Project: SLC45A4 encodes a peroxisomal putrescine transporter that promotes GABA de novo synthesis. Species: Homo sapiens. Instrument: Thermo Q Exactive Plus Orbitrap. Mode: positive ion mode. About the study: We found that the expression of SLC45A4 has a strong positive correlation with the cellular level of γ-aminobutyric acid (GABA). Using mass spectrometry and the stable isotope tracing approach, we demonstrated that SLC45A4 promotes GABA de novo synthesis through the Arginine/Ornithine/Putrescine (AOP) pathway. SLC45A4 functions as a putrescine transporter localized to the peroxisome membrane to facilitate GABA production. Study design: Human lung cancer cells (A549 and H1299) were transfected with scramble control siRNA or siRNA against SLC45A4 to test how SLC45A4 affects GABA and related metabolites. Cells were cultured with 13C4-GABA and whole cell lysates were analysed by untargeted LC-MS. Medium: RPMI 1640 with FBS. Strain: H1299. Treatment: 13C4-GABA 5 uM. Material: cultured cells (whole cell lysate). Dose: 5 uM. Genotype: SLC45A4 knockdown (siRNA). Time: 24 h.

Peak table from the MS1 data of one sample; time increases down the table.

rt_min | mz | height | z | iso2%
8.91 | 356.075 | 1.5e5 | - | -
8.91 | 390.081 | 6.3e4 | - | -
8.91 | 406.201 | 6.2e4 | - | -
8.91 | 149.013 | 5.8e4 | - | -
8.91 | 175.001 | 5.5e4 | - | -
8.91 | 654.123 | 5.2e4 | - | -
8.91 | 389.221 | 4.5e4 | - | -
8.91 | 407.283 | 4.4e4 | - | -
8.91 | 233.059 | 3.9e4 | - | -
8.91 | 144.102 | 3.6e4 | - | -
8.91 | 713.049 | 3.2e4 | - | -
8.92 | 101.079 | 4.2e4 | - | -
8.92 | 129.066 | 3.6e4 | - | -
8.92 | 407.207 | 1.8e5 | - | -
8.93 | 409.046 | 9.5e4 | - | -
8.93 | 450.022 | 6.5e4 | - | -
8.93 | 385.272 | 4.9e4 | - | -
8.93 | 504.026 | 4.2e4 | - | -
8.93 | 257.099 | 3.9e4 | - | -
8.94 | 365.010 | 3.9e4 | - | -
8.94 | 386.277 | 1.4e5 | - | -
8.94 | 368.019 | 1.1e5 | - | -
8.94 | 485.032 | 7.2e4 | - | -
8.95 | 195.044 | 3.2e4 | - | -
8.95 | 444.005 | 7.7e4 | - | -
8.96 | 167.013 | 5.5e4 | - | -
8.96 | 428.040 | 4.7e4 | - | -
8.97 | 526.009 | 6.0e4 | - | -
8.97 | 479.075 | 3.8e4 | - | -
9.00 | 149.060 | 9.6e4 | - | -
9.01 | 88.040 | 6.3e4 | - | -
9.03 | 232.012 | 7.9e4 | - | -
9.03 | 213.018 | 7.7e4 | - | -
9.03 | 117.114 | 3.5e4 | - | -
9.04 | 249.985 | 4.9e4 | - | -
9.04 | 135.048 | 4.1e4 | - | -
9.04 | 273.039 | 4.1e4 | - | -
9.04 | 273.167 | 3.9e4 | - | -
9.04 | 180.109 | 3.8e4 | - | -
9.05 | 253.994 | 8.0e4 | - | -
